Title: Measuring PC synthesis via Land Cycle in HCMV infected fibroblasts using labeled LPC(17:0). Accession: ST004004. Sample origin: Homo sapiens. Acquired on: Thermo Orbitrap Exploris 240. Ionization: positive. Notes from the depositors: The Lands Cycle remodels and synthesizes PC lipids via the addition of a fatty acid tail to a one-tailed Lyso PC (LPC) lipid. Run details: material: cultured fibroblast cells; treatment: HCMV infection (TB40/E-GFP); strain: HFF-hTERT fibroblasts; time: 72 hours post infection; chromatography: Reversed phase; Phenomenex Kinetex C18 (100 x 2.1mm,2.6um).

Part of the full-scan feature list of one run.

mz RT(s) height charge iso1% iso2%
724.6959 725 2.8e5 - - -
1504.3257 725 2.5e5 1 79 -
725.6993 725 2.3e5 - - -
935.7265 725 2.0e5 1 82 -
558.4209 725 1.2e5 - - -
537.5350 725 1.0e5 - - -
258.2701 725 9.8e4 - - -
1124.8948 725 8.9e4 - - -
973.7432 725 8.8e4 - - -
462.2657 725 8.3e4 - - -
312.3260 725 7.5e4 - - -
921.7293 726 5.5e5 1 64 -
742.6489 726 4.3e5 1 54 -
891.7394 726 3.0e5 - - -
1020.8934 726 2.9e5 1 100 -
826.7427 726 2.0e5 1 62 -
1034.9095 726 1.8e5 - - -
716.5585 726 1.6e5 - - -
680.4795 726 1.4e5 - - -
747.6044 726 1.4e5 - - -
976.9129 726 1.3e5 - - -
974.8160 726 1.2e5 1 63 -
713.6478 726 9.2e4 - - -
740.5583 726 8.7e4 - - -
806.7584 726 8.2e4 - - -
936.7998 727 5.9e5 1 75 -
829.8002 727 3.9e5 1 62 -
941.7559 727 1.7e5 - - -
674.5041 727 1.4e5 - - -
834.7551 727 1.1e5 - - -
410.3475 727 8.5e4 - - -
288.9218 727 7.0e4 - - -
894.8477 728 7.7e5 1 60 20
866.8145 728 4.7e5 - - -
845.6978 728 2.4e5 1 56 -
913.8936 728 2.4e5 1 57 -
880.8329 728 2.0e5 - - -
380.3522 728 8.2e4 - - -
537.4877 728 6.9e4 - - -
551.5031 728 1.6e5 - - -
952.7173 728 1.1e5 - - -
490.3888 728 7.6e4 - - -
306.2766 729 1.3e5 - - -
962.8159 729 9.9e4 - - -
451.3608 729 9.6e4 - - -
683.3184 729 9.0e4 - - -
405.2102 729 7.8e4 - - -
467.2210 729 7.1e4 - - -
996.8939 730 6.2e5 1 76 -
930.8469 730 4.4e5 - - -
917.7552 730 3.1e5 1 86 -
419.3156 730 1.7e5 - - -
1001.9253 730 1.1e5 1 98 -
955.7708 730 9.3e4 - - -
933.7289 730 7.3e4 - - -
909.7293 731 2.8e5 1 62 -
854.8106 731 1.2e5 - - -
734.6803 731 1.2e5 - - -
713.5626 731 1.1e5 - - -
702.3993 731 8.3e4 - - -
961.7430 731 7.8e4 - - -
573.4399 731 6.8e4 - - -
692.6333 732 9.9e5 1 49 15
776.7269 732 9.6e5 1 58 18
697.5887 732 7.0e5 1 64 17
860.7709 732 7.0e5 1 64 -
926.8972 732 2.6e5 - - -
876.7449 732 1.4e5 - - -
977.9253 733 6.2e5 1 66 30
906.8488 733 5.3e5 1 75 -
680.6334 733 5.0e5 1 41 -
931.8501 733 3.4e5 - - -
685.5889 733 2.4e5 1 63 -
897.8623 733 2.3e5 1 75 -
923.7264 733 2.3e5 1 81 -
762.7115 733 1.4e5 1 46 -
913.6977 733 1.0e5 - - -
794.7586 733 1.0e5 - - -
1311.1766 733 8.9e4 - - -
871.7136 733 8.9e5 1 69 17
1480.3252 733 4.2e5 1 125 70
712.6960 733 2.5e5 - - -
1022.9095 733 2.5e5 1 52 -
663.5473 733 2.3e5 1 48 -
764.7272 733 2.2e5 1 65 -
1351.2973 733 1.9e5 - - -
929.8318 733 1.7e5 - - -
563.5030 733 1.5e5 - - -
832.7742 733 1.1e5 - - -
1519.3438 733 9.5e4 - - -
1684.5412 733 9.1e4 - - -
286.3014 733 8.5e4 - - -
906.8100 733 8.0e4 - - -
754.5737 733 7.7e4 - - -
642.6179 734 9.7e5 1 57 -
1272.1582 734 9.2e5 1 93 50
938.8153 734 6.5e5 1 56 20
1267.2025 734 5.9e5 1 93 -
1008.8939 734 4.8e5 1 70 -
1897.7442 734 2.2e5 - - -
684.6645 734 1.6e5 - - -
1251.1791 734 1.5e5 - - -
503.3559 734 1.2e5 - - -
880.8466 734 9.6e4 - - -
943.7710 734 8.8e4 - - -
648.4615 734 8.7e4 - - -
277.1797 734 7.6e4 - - -
995.8819 734 7.5e4 - - -
660.3528 734 7.2e4 - - -
718.6490 735 7.4e5 1 64 -
802.7426 735 4.1e5 1 66 -
929.7552 735 2.2e5 1 76 -
723.6041 736 3.3e5 1 49 -
435.3216 736 8.8e4 - - -
952.9128 737 4.7e5 - - -
1298.1742 737 3.7e5 1 115 -
1506.3413 737 3.2e5 1 90 47
1293.2184 737 3.2e5 1 103 44
940.7178 737 1.2e5 - - -
894.7889 737 1.2e5 - - -
660.6135 737 9.5e4 - - -
720.4098 737 8.4e4 - - -
577.5186 737 3.6e5 1 49 -
902.7612 737 2.2e5 1 78 -
696.6472 737 1.7e5 - - -
1720.4659 737 1.6e5 1 133 -
1538.3915 737 1.5e5 - - -
1035.9132 737 1.5e5 - - -
966.7331 737 1.4e5 1 62 -
1740.5249 737 1.4e5 1 81 -
939.7138 737 1.2e5 - - -
1735.5693 737 1.2e5 1 103 81
825.7295 737 1.1e5 - - -
954.7745 737 9.2e4 - - -
730.5736 737 8.5e4 - - -
209.2012 737 7.7e4 - - -
911.7890 737 7.0e4 - - -
906.8328 738 3.3e5 - - -
949.7427 738 2.9e5 1 80 -
950.8158 739 6.1e5 1 56 -
1974.7891 739 3.9e5 1 174 -
741.5762 739 2.9e5 1 67 -
1340.1631 739 2.7e5 1 97 62
1019.9507 739 2.2e5 1 68 -
1302.2079 739 2.0e5 1 81 50
758.5666 739 1.9e5 - - -
990.9284 739 1.8e5 - - -
651.6069 739 1.8e5 - - -
1528.4050 739 1.4e5 - - -
731.5472 739 1.1e5 - - -
811.7565 739 9.8e4 - - -
955.7721 739 9.5e4 - - -
451.3612 739 7.4e4 - - -
738.7115 740 9.9e5 1 60 -
710.6802 740 8.3e5 1 48 -
689.5626 740 8.3e5 1 48 -
1532.3567 740 6.5e5 1 113 55
1494.3409 740 4.1e5 1 110 56
927.9090 740 3.6e5 1 80 -
695.6440 740 3.0e5 - - -
1403.3282 740 3.0e5 1 94 45
820.7739 740 2.6e5 1 77 -
750.7113 740 2.5e5 - - -
724.6957 740 2.5e5 1 58 -
906.8620 740 2.0e5 1 57 -
279.1590 740 1.9e5 - - -
1063.8650 740 1.6e5 1 107 -
1489.3854 740 1.5e5 - - -
243.2107 740 1.5e5 - - -
911.7268 740 1.3e5 - - -
642.3422 740 1.0e5 - - -
880.8306 741 6.4e5 - - -
894.8487 741 3.0e5 - - -
916.8220 741 2.7e5 - - -
706.6490 741 2.3e5 1 59 -
551.5032 741 2.0e5 - - -
711.6040 741 1.6e5 - - -
663.6107 741 1.2e5 - - -
699.2547 741 1.1e5 - - -
932.8259 741 9.2e4 - - -
646.4732 741 8.6e4 - - -
282.2790 741 7.1e4 - - -
859.7136 742 3.1e5 1 54 -
904.8669 742 1.5e5 - - -
997.8973 742 1.4e5 - - -
964.8313 742 1.2e5 1 94 -
1558.3719 742 1.1e5 1 130 72
420.3187 742 6.9e4 - - -
1010.9096 742 7.0e5 1 78 -
603.5343 742 1.9e5 1 47 -
790.7425 742 1.1e5 - - -
341.2685 742 1.1e5 - - -
915.8190 743 7.7e5 - - -
338.3417 743 4.8e5 - - -
975.7587 743 1.4e5 - - -
813.7297 743 1.2e5 1 74 -
1003.9410 743 1.0e5 - - -
851.7450 743 8.2e4 - - -
497.3814 743 6.9e4 - - -
923.7448 744 7.3e5 1 58 18
911.8780 744 5.1e5 1 61 -
744.6647 744 4.2e5 1 61 -
808.7742 744 3.5e5 1 48 -
931.7703 744 3.0e5 1 63 -
749.6197 744 1.5e5 1 76 -
976.8312 744 1.3e5 1 63 -
947.7453 744 8.2e4 - - -
939.9093 745 8.0e5 1 57 -
890.7606 745 2.3e5 1 53 -
892.8673 745 2.1e5 1 90 -
828.7581 745 1.6e5 1 75 -
565.5664 745 9.0e4 - - -
751.5612 745 7.9e4 - - -
883.7925 745 7.8e4 - - -
288.9218 745 7.6e4 - - -
931.8320 745 7.2e4 - - -
885.7290 746 9.9e5 1 70 -
920.8637 746 6.1e5 - - -
577.5187 746 3.2e5 - - -
937.7423 746 2.8e5 1 59 27
868.8252 746 1.8e5 - - -
1712.5727 746 1.4e5 - - -
927.7142 746 1.2e5 1 79 -
952.8315 746 5.9e5 1 67 -
991.9410 746 4.2e5 1 65 30
764.7269 746 2.1e5 1 54 -
1036.9252 746 1.7e5 1 67 -
954.7333 746 1.6e5 1 78 -
715.5784 746 1.4e5 - - -
957.7869 746 1.2e5 1 66 -
612.1806 746 1.2e5 - - -
1546.3724 746 1.2e5 1 144 92
920.8253 746 7.9e4 1 92 -
660.3526 746 7.4e4 - - -
383.3672 746 7.1e4 - - -
938.8156 747 4.0e5 - - -
1508.3567 747 2.7e5 1 116 58
846.7893 747 2.3e5 1 74 -
736.6960 747 1.7e5 - - -
930.8828 747 1.2e5 1 77 -
537.5352 747 9.5e4 - - -
943.7732 747 8.7e4 - - -
1338.2049 748 2.7e5 1 106 39
1333.2498 748 2.2e5 1 85 -
834.2372 748 1.1e5 - - -
894.8328 748 1.1e5 - - -
905.8707 748 8.1e4 - - -
646.4732 748 7.0e4 - - -
1295.2339 749 9.6e5 1 101 51
677.5625 749 3.7e5 1 44 -
1939.7914 749 3.2e5 - - -
726.7117 749 3.2e5 1 67 -
698.6801 749 2.7e5 1 40 -
1379.3278 749 2.7e5 1 103 67
1278.2085 749 1.9e5 - - -
1322.2514 749 1.2e5 - - -
1326.2054 749 1.1e5 1 80 -
882.7892 749 1.0e5 - - -
738.7120 749 1.0e5 - - -
415.2115 749 7.7e4 - - -
712.6956 749 6.9e4 - - -
405.2102 749 6.9e4 - - -
1052.8644 750 1.3e5 - - -
1795.4847 750 1.3e5 1 125 -
1051.8654 750 1.1e5 - - -
536.1652 750 1.0e5 - - -
1317.1663 750 7.8e4 - - -
998.9098 751 5.8e5 1 81 -
917.8259 751 4.5e5 1 52 -
1534.3721 751 2.3e5 1 105 -
908.8044 751 2.1e5 1 75 -
968.7688 751 1.6e5 - - -
963.7580 751 1.5e5 1 65 -
916.7763 751 1.4e5 - - -
648.5252 751 9.6e4 - - -
901.7242 751 9.6e4 1 83 -
980.7488 751 9.4e4 - - -
441.2977 751 7.8e4 - - -
834.7899 751 6.8e5 1 65 16
911.7447 751 6.1e5 1 57 19
918.8829 751 4.8e5 1 62 -
919.7707 751 2.8e5 1 62 -
839.7447 751 2.3e5 1 65 -
796.7741 751 2.2e5 1 54 -
1496.3566 751 1.7e5 - - -
880.8677 751 1.7e5 - - -
992.8992 751 1.1e5 1 64 -
801.7296 751 8.0e4 - - -
949.7610 751 6.9e4 - - -
302.3052 751 6.8e4 - - -
770.6798 752 2.3e5 1 61 -
978.8471 752 1.8e5 - - -
904.8671 752 1.1e5 - - -
699.2548 752 1.0e5 - - -
429.1455 752 9.0e4 - - -
509.4563 752 7.5e4 - - -
873.7293 753 8.6e5 1 74 17
682.6490 753 8.2e5 1 47 11
565.5188 753 4.1e5 1 30 -
862.7861 753 4.1e5 1 63 -
779.6312 753 4.0e5 - - -
774.5998 753 2.7e5 - - -
927.9095 753 2.2e5 1 64 -
579.5344 753 2.1e5 1 47 -
766.6187 753 1.8e5 - - -
884.8047 753 1.2e5 - - -
1522.3724 753 1.1e5 - - -
746.5684 753 1.1e5 - - -
1726.5875 753 8.1e4 - - -
753.7304 753 8.0e4 - - -
493.2583 753 7.3e4 - - -
766.7427 754 5.9e5 1 66 22
908.8636 754 5.3e5 1 67 31
940.8316 754 4.9e5 1 66 -
933.7866 754 3.2e5 1 61 -
925.7422 754 2.0e5 1 67 -
1024.9252 754 1.8e5 1 102 -
969.7718 754 1.3e5 - - -
945.7866 754 1.2e5 - - -
942.7331 754 1.1e5 - - -
703.5787 754 1.1e5 - - -
286.3014 754 1.0e5 - - -
1233.9458 754 9.5e4 1 83 -
908.8256 754 8.2e4 - - -
1012.9254 755 6.0e5 1 74 -
741.5941 755 1.4e5 - - -
804.7583 756 7.1e5 1 60 25
725.6201 756 6.7e5 1 50 -
827.7454 756 4.2e5 1 54 18
896.8042 756 2.3e5 1 74 -
944.8990 756 1.8e5 1 65 -
549.5241 756 1.3e5 - - -
790.7424 756 1.2e5 - - -
762.7116 756 1.1e5 - - -
915.7769 756 7.5e4 - - -
822.7900 757 9.6e5 1 66 18
953.9256 757 7.4e5 1 65 -
906.8831 757 6.6e5 1 67 19
921.7867 757 4.6e5 1 57 20
925.8934 757 4.1e5 1 67 -
860.8053 757 3.1e5 1 48 16
904.7764 757 2.2e5 - - -
882.8413 757 2.1e5 - - -
1317.1155 757 1.7e5 1 85 68
1005.9566 757 1.7e5 1 69 -
892.8673 757 1.6e5 1 59 -
980.8986 757 1.5e5 1 63 -
910.8205 757 1.3e5 1 70 -
937.7604 757 9.7e4 1 80 -
994.9148 757 9.7e4 - - -
864.8368 757 7.8e4 - - -
951.7584 758 3.1e5 1 65 -
591.5344 758 2.9e5 - - -
1745.5593 758 1.4e5 - - -
968.7486 758 1.3e5 1 62 -
1259.9609 758 1.3e5 1 60 -
865.7608 758 1.1e5 1 71 -
1275.0535 758 8.9e4 - - -
492.4256 758 7.7e4 - - -
941.7304 759 1.1e5 - - -
934.8413 759 7.7e4 - - -
966.8472 760 1.2e5 - - -
708.6648 760 1.1e5 - - -
954.8471 762 5.4e5 1 66 -
853.7606 762 4.4e5 1 60 18
914.8175 762 2.7e5 1 64 -
922.8207 762 1.7e5 1 75 -
1871.5035 762 1.4e5 1 95 -
944.2678 762 1.1e5 - - -
979.8504 762 1.0e5 - - -
872.8048 762 8.5e4 - - -
1006.9151 762 8.2e4 1 92 -
993.9567 763 6.5e5 1 74 30
746.6805 763 2.2e5 1 60 -
1038.9411 763 2.1e5 1 83 -
959.8024 763 1.3e5 1 60 -
830.7740 763 1.3e5 - - -
751.6353 763 9.2e4 - - -
1563.4071 763 8.9e4 - - -
932.8988 764 8.3e5 1 67 20
946.8786 764 7.4e5 1 83 -
670.6493 764 7.2e5 1 53 12
810.7900 764 5.6e5 1 68 16
925.7605 764 4.7e5 1 56 17
894.8833 764 4.5e5 1 73 -
1328.2207 764 3.3e5 1 126 -
918.8832 764 2.7e5 - - -
932.8446 764 2.3e5 - - -
691.5784 764 2.2e5 1 53 -
740.7275 764 1.8e5 - - -
712.6960 764 1.5e5 - - -
831.7777 764 1.5e5 1 36 -
537.5240 764 1.2e5 - - -
890.8519 764 1.0e5 1 88 -
977.7740 764 8.2e4 - - -
516.3318 764 6.9e4 - - -
955.9411 764 9.6e5 1 71 30
815.7453 764 2.9e5 1 44 -
941.9257 764 2.6e5 1 60 -
898.8199 764 2.1e5 - - -
